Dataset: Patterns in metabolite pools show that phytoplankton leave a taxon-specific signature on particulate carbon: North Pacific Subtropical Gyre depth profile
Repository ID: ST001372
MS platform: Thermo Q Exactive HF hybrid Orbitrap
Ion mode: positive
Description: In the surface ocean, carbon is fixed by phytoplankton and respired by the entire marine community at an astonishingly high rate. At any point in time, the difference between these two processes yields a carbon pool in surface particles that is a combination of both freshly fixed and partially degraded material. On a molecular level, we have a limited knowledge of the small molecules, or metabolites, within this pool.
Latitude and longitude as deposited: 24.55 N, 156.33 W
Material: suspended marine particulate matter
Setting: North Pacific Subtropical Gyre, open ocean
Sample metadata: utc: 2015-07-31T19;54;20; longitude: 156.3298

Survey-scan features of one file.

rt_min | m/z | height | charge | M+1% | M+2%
1.07 | 165.068 | 1.4e5 | - | - | -
1.07 | 199.181 | 1.3e5 | - | - | -
1.07 | 208.040 | 1.1e5 | - | - | -
1.07 | 199.170 | 1.0e5 | - | - | -
1.07 | 236.149 | 9.1e4 | - | - | -
1.07 | 339.069 | 8.1e4 | - | - | -
1.07 | 139.076 | 8.1e4 | - | - | -
1.07 | 109.551 | 8.0e4 | - | - | -
1.07 | 277.099 | 6.0e4 | - | - | -
1.07 | 175.097 | 6.0e4 | - | - | -
1.07 | 214.064 | 5.9e4 | - | - | -
1.07 | 139.035 | 5.7e4 | - | - | -
1.07 | 258.982 | 5.0e4 | - | - | -
1.07 | 111.117 | 5.0e4 | - | - | -
1.07 | 331.073 | 4.3e4 | - | - | -
1.07 | 231.875 | 4.3e4 | - | - | -
1.08 | 210.059 | 3.0e5 | - | - | -
1.08 | 120.066 | 9.0e4 | - | - | -
1.08 | 354.089 | 8.4e4 | - | - | -
1.08 | 228.233 | 6.2e4 | - | - | -
1.08 | 218.975 | 6.0e4 | - | - | -
1.08 | 221.008 | 5.7e4 | - | - | -
1.08 | 211.003 | 5.3e4 | - | - | -
1.08 | 283.263 | 4.1e4 | - | - | -
1.08 | 127.051 | 2.6e5 | - | - | -
1.08 | 133.983 | 8.2e4 | - | - | -
1.08 | 253.119 | 5.9e4 | - | - | -
1.08 | 225.072 | 5.4e4 | - | - | -
1.08 | 236.052 | 4.5e4 | - | - | -
1.08 | 119.086 | 4.0e4 | - | - | -
1.09 | 203.077 | 1.2e5 | - | - | -
1.09 | 294.182 | 8.1e4 | - | - | -
1.09 | 244.024 | 5.5e4 | - | - | -
1.09 | 267.918 | 4.8e4 | - | - | -
1.10 | 266.166 | 3.6e5 | 2 | 18 | -
1.10 | 185.100 | 2.9e5 | - | - | -
1.10 | 277.126 | 1.7e5 | - | - | -
1.10 | 154.077 | 1.0e5 | - | - | -
1.10 | 347.204 | 7.0e4 | - | - | -
1.10 | 166.046 | 6.0e4 | - | - | -
1.10 | 259.116 | 5.6e4 | - | - | -
1.10 | 284.099 | 3.4e5 | - | - | -
1.10 | 306.081 | 1.5e5 | - | - | -
1.10 | 246.207 | 8.6e4 | - | - | -
1.10 | 181.128 | 6.7e4 | - | - | -
1.10 | 219.054 | 5.2e4 | - | - | -
1.10 | 130.024 | 3.8e4 | - | - | -
1.11 | 152.057 | 3.7e5 | - | - | -
1.11 | 186.039 | 1.2e5 | - | - | -
1.11 | 226.119 | 1.1e5 | - | - | -
1.11 | 165.065 | 8.5e4 | - | - | -
1.11 | 171.025 | 4.7e4 | - | - | -
1.11 | 200.859 | 3.4e4 | - | - | -
1.11 | 129.091 | 3.1e4 | - | - | -
1.11 | 112.051 | 7.4e4 | - | - | -
1.11 | 275.110 | 4.7e4 | - | - | -
1.12 | 127.125 | 1.2e5 | - | - | -
1.12 | 144.048 | 9.0e4 | - | - | -
1.12 | 186.897 | 3.7e4 | - | - | -
1.12 | 136.076 | 3.3e4 | - | - | -
1.12 | 216.096 | 1.2e5 | - | - | -
1.12 | 173.130 | 8.6e4 | - | - | -
1.12 | 123.092 | 3.0e4 | - | - | -
1.13 | 149.060 | 7.7e4 | - | - | -
1.13 | 213.011 | 4.1e4 | - | - | -
1.13 | 182.081 | 3.9e4 | - | - | -
1.13 | 130.050 | 3.4e4 | - | - | -
1.13 | 167.549 | 3.2e4 | - | - | -
1.13 | 352.064 | 3.1e4 | - | - | -
1.13 | 210.062 | 1.2e5 | - | - | -
1.13 | 210.051 | 9.0e4 | - | - | -
1.13 | 234.061 | 4.9e4 | - | - | -
1.13 | 131.049 | 4.8e4 | - | - | -
1.13 | 107.050 | 4.7e4 | - | - | -
1.13 | 170.129 | 3.2e4 | - | - | -
1.15 | 218.175 | 5.4e4 | - | - | -
1.15 | 201.147 | 3.8e4 | - | - | -
1.15 | 139.087 | 2.6e4 | - | - | -
1.16 | 247.116 | 2.0e5 | - | - | -
1.16 | 214.064 | 6.0e4 | - | - | -
1.16 | 169.067 | 3.3e4 | - | - | -
1.16 | 232.908 | 2.8e4 | - | - | -
1.16 | 393.292 | 2.7e4 | - | - | -
1.16 | 162.078 | 1.7e5 | - | - | -
1.16 | 367.151 | 3.7e4 | - | - | -
1.16 | 156.014 | 3.6e4 | - | - | -
1.16 | 340.794 | 2.8e4 | - | - | -
1.16 | 104.908 | 2.6e4 | - | - | -
1.17 | 200.165 | 9.0e4 | - | - | -
1.17 | 188.165 | 6.8e4 | - | - | -
1.17 | 212.134 | 5.4e4 | - | - | -
1.17 | 166.061 | 5.2e4 | - | - | -
1.17 | 269.063 | 4.1e4 | - | - | -
1.17 | 269.114 | 3.0e4 | - | - | -
1.17 | 290.848 | 2.6e4 | - | - | -
1.18 | 175.119 | 4.5e4 | - | - | -
1.18 | 152.017 | 2.8e4 | - | - | -
1.19 | 252.109 | 2.4e5 | - | - | -
1.19 | 216.095 | 1.2e5 | - | - | -
1.19 | 123.056 | 1.2e5 | - | - | -
1.19 | 305.121 | 6.6e4 | - | - | -
1.19 | 171.006 | 2.8e4 | - | - | -
1.19 | 97.029 | 2.8e4 | - | - | -
1.19 | 190.108 | 5.4e4 | - | - | -
1.20 | 187.094 | 1.1e5 | - | - | -
1.20 | 239.103 | 3.6e4 | - | - | -
1.20 | 294.145 | 3.6e4 | - | - | -
1.20 | 121.102 | 2.7e4 | - | - | -
1.20 | 182.068 | 3.0e5 | - | - | -
1.20 | 322.188 | 8.2e4 | - | - | -
1.20 | 180.052 | 8.1e4 | - | - | -
1.20 | 198.062 | 6.2e4 | - | - | -
1.20 | 203.139 | 4.3e4 | - | - | -
1.21 | 148.061 | 4.8e4 | - | - | -
1.21 | 181.060 | 4.3e4 | - | - | -
1.21 | 184.982 | 4.3e4 | - | - | -
1.21 | 167.549 | 3.4e4 | - | - | -
1.22 | 171.063 | 3.7e4 | - | - | -
1.22 | 227.201 | 2.6e4 | - | - | -
1.22 | 275.075 | 1.2e5 | - | - | -
1.22 | 127.050 | 1.0e5 | - | - | -
1.22 | 181.097 | 4.1e4 | - | - | -
1.22 | 213.078 | 3.3e4 | - | - | -
1.22 | 287.110 | 3.1e4 | - | - | -
1.22 | 120.981 | 2.8e4 | - | - | -
1.23 | 216.096 | 1.3e5 | - | - | -
1.23 | 143.030 | 3.8e4 | - | - | -
1.23 | 135.102 | 3.6e4 | - | - | -
1.23 | 371.102 | 3.1e4 | - | - | -
1.23 | 186.124 | 2.7e4 | - | - | -
1.23 | 213.185 | 2.5e4 | - | - | -
1.23 | 123.056 | 1.1e5 | - | - | -
1.23 | 303.105 | 3.6e4 | - | - | -
1.23 | 125.082 | 3.0e4 | - | - | -
1.24 | 201.074 | 1.2e5 | - | - | -
1.24 | 223.058 | 5.7e4 | - | - | -
1.24 | 209.154 | 3.0e4 | - | - | -
1.24 | 180.575 | 7.2e4 | - | - | -
1.25 | 170.047 | 3.1e4 | - | - | -
1.25 | 135.081 | 2.6e4 | - | - | -
1.25 | 241.216 | 2.5e4 | - | - | -
1.25 | 290.867 | 2.5e4 | - | - | -
1.26 | 201.147 | 9.7e4 | - | - | -
1.26 | 253.118 | 4.1e4 | - | - | -
1.26 | 135.117 | 2.9e4 | - | - | -
1.26 | 296.606 | 1.8e5 | 2 | 23 | -
1.26 | 288.203 | 3.7e4 | - | - | -
1.27 | 268.176 | 6.0e4 | - | - | -
1.27 | 118.069 | 5.1e4 | - | - | -
1.27 | 213.160 | 2.9e4 | - | - | -
1.27 | 346.889 | 2.5e4 | - | - | -
1.27 | 102.536 | 2.5e4 | - | - | -
1.27 | 223.118 | 6.1e4 | - | - | -
1.27 | 90.948 | 2.6e4 | - | - | -
1.27 | 162.008 | 2.5e4 | - | - | -
1.27 | 152.042 | 2.5e4 | - | - | -
1.28 | 123.055 | 1.0e5 | - | - | -
1.28 | 133.074 | 3.2e4 | - | - | -
1.29 | 161.117 | 9.0e4 | - | - | -
1.29 | 212.134 | 4.5e4 | - | - | -
1.29 | 229.092 | 4.2e4 | - | - | -
1.29 | 298.186 | 3.4e4 | - | - | -
1.30 | 275.110 | 3.1e5 | 1 | 9 | 32
1.30 | 107.086 | 5.9e4 | - | - | -
1.30 | 151.938 | 2.8e4 | - | - | -
1.30 | 174.149 | 1.7e5 | - | - | -
1.30 | 183.099 | 1.3e5 | - | - | -
1.30 | 193.013 | 9.7e4 | - | - | -
1.30 | 225.639 | 6.2e4 | - | - | -
1.30 | 169.067 | 3.5e4 | - | - | -
1.30 | 135.081 | 2.8e4 | - | - | -
1.30 | 194.066 | 2.6e4 | - | - | -
1.30 | 113.097 | 2.5e4 | - | - | -
1.31 | 125.096 | 6.7e4 | - | - | -
1.31 | 199.094 | 4.1e4 | - | - | -
1.31 | 137.108 | 2.8e4 | - | - | -
1.31 | 197.154 | 2.6e4 | - | - | -
1.31 | 256.176 | 9.0e4 | - | - | -
1.31 | 124.034 | 6.4e4 | - | - | -
1.31 | 118.123 | 2.9e4 | - | - | -
1.32 | 122.037 | 2.0e5 | - | - | -
1.32 | 305.121 | 1.7e5 | - | - | -
1.32 | 287.110 | 7.7e4 | - | - | -
1.32 | 315.046 | 4.5e4 | - | - | -
1.32 | 229.658 | 4.0e4 | - | - | -
1.32 | 162.008 | 2.7e4 | - | - | -
1.32 | 268.104 | 1.3e5 | - | - | -
1.32 | 231.120 | 1.1e5 | - | - | -
1.32 | 290.086 | 9.1e4 | - | - | -
1.32 | 223.108 | 3.3e4 | - | - | -
1.32 | 288.192 | 3.2e4 | - | - | -
1.32 | 109.065 | 2.8e4 | - | - | -
1.33 | 201.110 | 1.6e5 | - | - | -
1.33 | 180.575 | 6.1e4 | - | - | -
1.33 | 155.070 | 2.8e4 | - | - | -
1.34 | 311.124 | 1.7e5 | - | - | -
1.34 | 183.037 | 2.7e4 | - | - | -
1.34 | 201.147 | 1.5e5 | - | - | -
1.34 | 288.203 | 5.5e4 | - | - | -
1.34 | 321.152 | 4.4e4 | - | - | -
